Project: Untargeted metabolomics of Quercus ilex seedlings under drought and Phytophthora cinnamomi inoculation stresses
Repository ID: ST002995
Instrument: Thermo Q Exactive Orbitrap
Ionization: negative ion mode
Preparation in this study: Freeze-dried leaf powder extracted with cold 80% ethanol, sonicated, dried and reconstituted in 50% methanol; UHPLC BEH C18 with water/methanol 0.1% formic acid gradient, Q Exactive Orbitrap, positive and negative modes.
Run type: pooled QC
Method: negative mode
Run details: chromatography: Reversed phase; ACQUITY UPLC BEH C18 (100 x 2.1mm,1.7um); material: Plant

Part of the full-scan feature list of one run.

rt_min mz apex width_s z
11.66 78.9590 2.7e6 20 -
11.68 498.9156 5.5e5 137 1
11.69 131.9442 1.5e6 101 -
11.70 446.9056 4.8e6 152 -
11.70 656.8846 1.7e6 141 -
11.70 724.8718 1.0e6 139 -
11.70 430.9279 7.8e5 144 -
11.70 792.8594 6.4e5 100 -
11.73 718.8548 1.3e6 139 -
11.73 473.2823 7.0e5 6 1
11.77 91.0036 3.5e6 11 -
11.80 113.5552 6.2e5 11 -
11.81 854.8305 4.9e5 111 -
11.82 786.8427 8.4e5 128 -
11.85 112.9816 2.3e6 34 -
11.85 321.2101 1.5e6 7 1
11.87 653.5834 1.0e6 2 -
11.87 721.5705 8.4e5 2 1
11.87 447.9089 4.9e5 134 -
11.88 650.8677 1.9e6 141 1
11.88 112.4194 6.3e5 7 -
11.91 383.3527 5.5e5 3 -
11.96 491.3592 3.9e6 5 1
11.96 559.3463 1.4e6 5 1
12.01 112.9816 2.4e6 18 -
12.01 113.5562 6.8e5 11 -
12.04 91.0036 3.3e6 10 -
12.08 78.9589 3.1e6 24 -
12.14 115.9205 4.0e6 72 -
12.14 514.8926 3.8e6 149 -
12.14 91.0036 3.7e6 12 -
12.14 519.4050 2.7e6 4 1
12.14 473.3995 1.5e6 3 -
12.14 587.3929 1.1e6 3 -
12.19 112.9816 2.6e6 31 -
12.27 317.9509 1.1e6 157 -
12.31 684.8322 7.5e5 112 -
12.35 311.9342 5.3e5 164 -
12.38 91.0036 2.8e6 3 -
12.40 113.5557 7.7e5 3 -
12.40 112.4188 7.5e5 7 -
12.42 385.9385 7.8e5 149 -
12.45 78.9589 3.6e6 31 -
12.48 752.8198 5.8e5 100 -
12.48 882.7771 5.3e5 92 -
12.48 318.9517 4.6e5 148 -
12.52 91.0036 3.1e6 8 -
12.52 820.8065 4.4e5 108 -
12.54 526.8757 2.4e6 117 1
12.54 294.9530 1.7e6 161 -
12.54 368.9063 5.0e5 110 -
12.56 458.8886 3.8e6 115 -
12.56 515.8960 4.4e5 123 -
12.60 656.8356 6.0e5 97 -
12.60 521.9132 5.1e5 135 -
12.65 112.8191 5.4e5 42 -
12.65 740.7858 4.9e5 56 -
12.68 91.0036 3.3e6 11 -
12.69 300.9316 2.9e6 120 -
12.71 78.9589 3.9e6 9 -
12.72 99.0063 1.3e6 145 -
12.72 594.8640 1.2e6 115 -
12.72 600.8293 8.6e5 78 -
12.73 181.9763 8.3e5 165 -
12.73 548.8571 6.5e5 99 -
12.75 746.8028 9.4e5 102 -
12.75 616.8447 9.0e5 100 -
12.75 668.8164 6.8e5 82 -
12.78 91.0036 3.1e6 4 -
12.78 678.8149 1.1e6 103 -
12.78 542.8390 6.9e5 62 -
12.79 232.9322 5.2e5 117 -
12.80 78.9589 3.7e6 5 -
12.82 227.9662 4.8e5 65 -
12.83 442.8725 1.2e6 86 -
12.83 186.9387 9.0e5 122 -
12.83 144.9991 7.8e5 86 -
12.83 112.4186 5.8e5 10 -
12.83 736.8039 4.6e5 57 -
12.84 113.0243 5.9e5 9 -
12.86 91.0036 2.8e6 6 -
12.86 368.9189 5.2e5 85 -
12.88 300.9192 5.3e5 109 -
12.90 228.9633 5.4e5 94 -
12.91 610.8270 8.7e5 95 -
12.91 86.9862 7.0e5 64 -
12.93 112.9816 3.0e6 24 -
12.93 527.4463 2.8e6 4 1
12.94 532.8416 1.0e6 82 -
12.95 226.9658 3.6e6 119 -
12.95 284.9157 2.9e6 79 -
12.95 91.0036 2.9e6 11 -
12.97 352.9029 1.6e6 82 -
12.97 374.8848 1.6e6 83 -
12.97 306.8976 9.4e5 82 -
12.97 814.7903 7.0e5 95 -
12.97 662.8002 5.5e5 64 -
12.98 588.8471 1.3e6 103 -
12.98 464.8539 1.1e6 68 -
12.98 159.9791 1.0e6 99 -
12.98 113.5557 8.9e5 9 -
12.98 214.9339 5.8e5 100 -
12.98 146.9463 4.6e5 97 -
12.99 594.8126 7.3e5 83 -
12.99 510.8595 6.6e5 61 -
13.01 426.8561 4.7e5 52 -
13.02 520.8587 1.9e6 105 -
13.02 526.8245 8.5e5 73 -
13.05 452.8716 2.8e6 106 -
13.05 129.9756 1.2e6 89 -
13.05 458.8371 9.1e5 59 -
13.05 672.7984 4.8e5 28 -
13.06 384.8840 4.0e6 95 -
13.06 644.8506 9.7e5 108 -
13.07 576.8633 1.4e6 13 -
13.07 362.9020 9.9e5 63 -
13.07 192.9286 8.5e5 348 -
13.07 712.8380 5.9e5 122 -
13.09 316.8965 4.8e6 79 1
13.09 582.8299 7.4e5 11 -
13.10 160.9765 2.8e6 121 -
13.10 440.8885 2.5e6 11 1
13.10 508.8756 2.1e6 11 1
13.10 446.8546 1.5e6 12 -
13.10 514.8417 1.2e6 11 -
13.10 404.8827 7.0e5 23 1
13.10 146.9973 6.6e5 23 -
13.10 588.7959 4.5e5 13 -
13.10 288.9362 4.5e5 17 -
13.10 638.8339 4.4e5 8 -
13.11 304.9137 3.7e6 13 1
13.11 402.8842 1.5e6 112 -
13.11 378.8669 1.4e6 13 -
13.11 390.8499 1.2e6 28 -
13.11 132.8678 1.1e6 15 -
13.11 260.9160 1.1e6 99 -
13.11 394.8909 6.7e5 22 -
13.11 520.8075 5.9e5 14 -
13.13 294.9145 2.5e6 18 -
13.13 372.9010 2.4e6 11 1
13.13 368.8677 9.8e5 18 -
13.13 243.9467 6.5e5 151 -
13.13 384.8325 4.5e5 11 -
13.14 91.0036 3.0e6 7 -
13.14 178.9488 9.4e5 22 -
13.14 396.8668 8.2e5 77 -
13.14 322.8625 7.6e5 18 -
13.14 129.9363 6.4e5 11 -
13.14 146.9233 6.0e5 100 -
13.14 452.8201 6.0e5 13 -
13.14 326.9037 5.2e5 14 -
13.14 112.9399 4.4e5 11 -
13.16 328.8801 1.0e6 12 -
13.16 188.8937 9.9e5 12 -
13.16 178.8649 7.1e5 11 -
13.16 258.9159 5.3e5 12 -
13.16 570.8463 5.1e5 9 -
13.16 128.9594 5.1e5 13 -
13.17 527.4464 1.9e6 5 1
13.17 200.9194 1.5e6 11 1
13.17 310.8798 1.2e6 14 -
13.17 136.8720 1.1e6 10 -
13.17 334.8973 1.1e6 14 -
13.17 268.9069 8.6e5 11 -
13.17 173.9260 8.3e5 13 -
13.17 144.9039 7.6e5 11 -
13.17 336.8955 5.8e5 13 -
13.18 206.9725 4.1e6 7 1
13.18 266.9099 1.6e6 11 -
13.18 112.4185 8.5e5 6 -
13.18 190.8908 8.2e5 12 -
13.18 180.9218 8.1e5 18 -
13.18 146.9008 6.0e5 13 -
13.18 270.9062 5.3e5 10 -
13.20 198.9225 2.8e6 11 -
13.20 190.9283 1.3e6 13 -
13.20 134.8751 1.1e6 11 -
13.20 180.8619 1.0e6 10 -
13.20 158.9283 8.7e5 12 -
13.20 272.8759 8.1e5 10 -
13.20 340.8631 7.5e5 10 -
13.20 179.0141 7.2e5 9 -
13.20 208.8841 6.9e5 10 -
13.20 402.8335 5.0e5 9 -
13.20 342.8599 4.4e5 11 -
13.21 154.9735 2.0e6 15 -
13.21 202.9183 1.2e6 11 -
13.21 240.9430 1.1e6 14 -
13.21 264.9341 1.1e6 12 -
13.21 110.9428 8.5e5 10 -
13.21 146.9384 7.0e5 10 -
13.21 318.8812 7.0e5 9 -
13.21 252.8909 6.3e5 8 -
13.21 420.8392 5.4e5 14 -
13.22 154.9327 2.3e6 10 -
13.22 156.9295 1.4e6 11 -
13.22 206.8853 9.5e5 7 -
13.22 115.9960 8.8e5 6 -
13.22 339.1992 5.5e5 10 -
13.22 274.8730 5.4e5 12 -
13.22 160.8987 4.7e5 9 -
13.24 278.8986 2.9e6 10 -
13.24 204.8884 1.4e6 10 -
13.24 250.8939 1.2e6 8 -
13.24 300.8807 1.2e6 14 -
13.24 302.8652 8.1e5 15 -
13.24 398.8566 6.6e5 6 -
13.24 265.1476 5.9e5 7 -
13.24 304.8621 4.8e5 6 -
13.25 166.9936 2.7e6 15 -
13.25 208.9168 2.6e6 15 -
13.25 311.1684 1.7e6 7 -
13.25 346.8860 1.5e6 14 -
13.25 297.1525 1.1e6 6 -
13.25 260.8879 8.4e5 10 -
13.25 103.9765 4.7e5 6 -
13.25 320.8779 4.6e5 8 -
13.26 113.5557 3.7e6 7 -
13.26 248.0797 2.9e6 4 2
13.26 146.9658 1.8e6 6 -
13.26 240.9333 1.5e6 4 -
13.26 309.9009 9.4e5 5 -
13.26 255.0876 7.0e5 4 -
13.26 324.8684 6.1e5 2 -
13.26 238.8805 5.4e5 7 -
13.26 308.9208 5.3e5 5 -
13.26 326.8652 5.1e5 6 -
13.28 164.9270 4.3e6 5 -
13.28 248.8491 3.9e6 4 -
13.28 112.4187 3.7e6 5 -
13.28 246.8522 2.3e6 3 -
13.28 250.8469 2.0e6 3 -
13.28 195.8549 1.9e6 3 -
13.28 197.8520 1.8e6 3 1
13.28 191.9460 1.7e6 5 -
13.28 396.9547 1.5e6 4 -
13.28 166.9241 1.1e6 5 -
13.28 232.9146 1.0e6 5 -
13.28 292.9051 8.6e5 5 -
13.28 113.5533 8.5e5 6 -
13.28 213.9108 7.2e5 5 -
13.28 194.8595 6.9e5 8 -
13.28 196.8564 6.4e5 7 -
13.28 112.4131 6.3e5 6 -
13.28 284.8860 5.8e5 6 -
13.28 230.8360 5.7e5 2 -
13.28 218.8952 5.4e5 5 -
13.28 243.9174 4.9e5 6 -
13.28 350.8927 4.9e5 5 -
13.28 259.9332 4.5e5 5 -
13.29 125.0006 4.4e6 5 -
13.29 230.9343 4.1e6 3 -
13.29 113.5567 3.5e6 5 -
13.29 246.9501 3.3e6 4 -
13.29 231.8843 3.2e6 3 -
13.29 135.8945 2.6e6 3 -
13.29 112.4165 2.6e6 5 -
13.29 181.9470 2.4e6 3 -
13.29 244.9404 2.3e6 2 -
13.29 102.9566 2.1e6 6 -
13.29 132.9462 2.1e6 4 -
13.29 156.9249 1.7e6 5 -
13.29 178.9629 1.7e6 5 -
13.29 195.9531 1.6e6 4 -
13.29 208.9525 1.6e6 3 -
13.29 216.8985 1.4e6 4 -
13.29 111.9750 1.3e6 4 -
13.29 132.9000 1.2e6 4 -
13.29 126.9050 1.1e6 5 -
13.29 330.9206 1.1e6 4 -
13.29 79.9571 1.0e6 3 -
13.29 233.8816 9.9e5 4 -
13.29 126.9528 9.3e5 5 -
13.29 119.9465 9.2e5 2 -
13.29 123.0120 7.9e5 3 -
13.29 104.9538 7.9e5 6 -
13.29 328.9110 7.8e5 3 -
13.29 108.9965 6.1e5 3 -
13.29 268.8699 6.1e5 6 -
13.29 94.9807 6.0e5 5 -
13.29 292.8365 5.1e5 7 -
13.29 112.4043 5.0e5 5 -
13.29 222.9154 4.9e5 6 -
13.29 95.9520 4.4e5 5 -
13.30 112.4203 2.8e6 5 -
13.30 293.0488 1.7e6 5 -
13.30 305.0486 1.6e6 5 -
13.30 112.4217 1.5e6 6 -
13.30 382.9394 1.3e6 3 -
13.30 113.5592 1.2e6 6 -
13.30 158.9907 1.1e6 5 -
13.30 287.0380 8.3e5 4 -
13.30 91.4605 7.5e5 6 -
13.30 159.9649 6.5e5 3 -
13.30 113.5710 5.9e5 4 -
13.30 171.0120 5.7e5 5 -
13.30 113.5510 5.6e5 6 -
13.30 112.4239 5.4e5 7 -
13.30 215.0325 5.1e5 3 -
13.30 421.9140 5.0e5 5 -
13.30 152.9781 4.6e5 10 -
13.31 274.8868 7.4e5 6 -
13.31 289.9340 5.6e5 11 -
13.31 231.9313 5.2e5 62 -
13.33 284.9156 2.5e6 10 -
13.33 178.9776 1.6e6 12 -
13.33 212.9385 1.1e6 11 -
13.33 316.8532 8.5e5 10 -
13.33 184.9435 6.6e5 14 -
13.33 154.9047 6.0e5 12 -
13.33 236.8871 5.3e5 11 -
13.33 264.8820 4.8e5 23 -
13.33 280.9258 4.6e5 14 -
13.34 142.9749 3.3e6 5 -
13.34 336.8869 1.9e6 15 -
13.34 117.9286 1.9e6 10 -
13.34 173.0453 1.2e6 16 -
13.34 330.8698 1.1e6 15 -
13.34 110.9852 9.3e5 20 -
13.34 434.8642 9.2e5 17 -
13.34 118.9266 5.2e5 66 -
13.34 180.9309 4.8e5 29 -
13.34 450.8280 4.6e5 14 -
13.35 132.8677 2.3e6 4 -
13.35 250.9439 1.1e6 8 -
13.37 428.8460 4.5e5 16 -
13.38 134.8649 1.2e6 11 -
13.38 270.8891 9.8e5 10 -
13.38 184.9569 9.0e5 10 -
13.38 210.8838 5.3e5 11 -
13.40 232.9020 7.7e5 15 -
13.40 136.8630 6.5e5 10 -
13.41 227.9126 1.3e6 15 -
13.41 346.8425 5.9e5 20 -
13.42 142.9749 4.2e6 5 -
13.42 117.9286 1.5e6 15 -
13.42 465.7940 1.0e6 30 -
13.42 239.0771 1.0e6 38 -
13.42 294.8710 7.6e5 34 -
13.42 413.8220 6.2e5 19 1
13.42 277.0327 6.0e5 24 -
13.44 247.8577 4.7e6 44 -
13.44 293.8633 3.2e6 53 -
13.44 345.8345 2.1e6 38 -
13.44 412.8821 1.9e6 47 -
13.44 315.8448 1.8e6 33 -
13.44 89.0243 1.7e6 29 -
13.44 443.8119 1.7e6 44 -
13.44 109.0293 1.3e6 13 -
13.44 101.0242 1.2e6 55 -
13.44 367.8164 6.5e5 22 -
13.44 278.8552 5.2e5 25 -
13.44 563.7706 5.0e5 46 -
13.45 196.9505 6.2e5 61 -
13.48 142.9749 3.9e6 8 -
13.48 145.9306 1.8e6 24 -
13.48 391.8401 8.9e5 51 -
13.49 292.9233 3.5e6 61 -
13.50 203.9059 5.3e5 42 -
13.50 410.7909 5.1e5 29 -
13.52 202.9069 6.0e5 43 -
13.52 354.8502 5.2e5 47 -
13.52 541.7887 4.6e5 46 -
13.53 358.8193 7.8e5 43 -
13.57 256.8736 9.2e5 51 -
13.57 284.8684 6.7e5 52 -
13.59 112.4198 5.5e5 3 -
13.61 142.9749 3.9e6 14 -
13.61 87.0087 7.5e5 47 -
13.63 112.9813 2.1e6 10 -
13.63 191.0196 5.4e5 65 -
13.67 194.9371 2.5e6 47 -
13.67 98.9558 1.0e6 46 -
13.67 241.8831 1.0e6 56 -
13.67 75.0087 7.0e5 22 -
13.68 100.9335 1.8e6 8 -
13.68 441.8229 5.9e5 53 -
13.70 112.9813 2.0e6 10 -
13.71 314.8956 7.3e5 51 -
13.71 113.5574 5.2e5 5 -
13.74 247.8484 7.6e5 43 -
13.75 113.5557 6.4e5 7 -
13.75 112.4193 6.3e5 7 -
13.76 100.9335 1.7e6 7 -
13.80 145.9306 1.7e6 16 -
13.91 100.9335 1.7e6 8 -
13.91 96.9663 7.7e5 10 -
13.93 142.9749 3.6e6 16 -
13.93 112.9815 2.1e6 15 -
13.93 75.0087 7.4e5 30 -
13.93 112.4191 5.4e5 13 -
13.94 196.8852 4.7e5 46 -
13.98 112.9821 2.1e6 12 -
14.01 117.9286 1.5e6 8 -
14.02 100.9335 1.8e6 12 -
14.04 112.9815 2.4e6 5 -
14.05 197.8950 5.2e5 70 -
14.12 112.4190 6.8e5 6 -
14.12 87.0087 6.6e5 16 -
14.13 142.9749 3.1e6 10 -
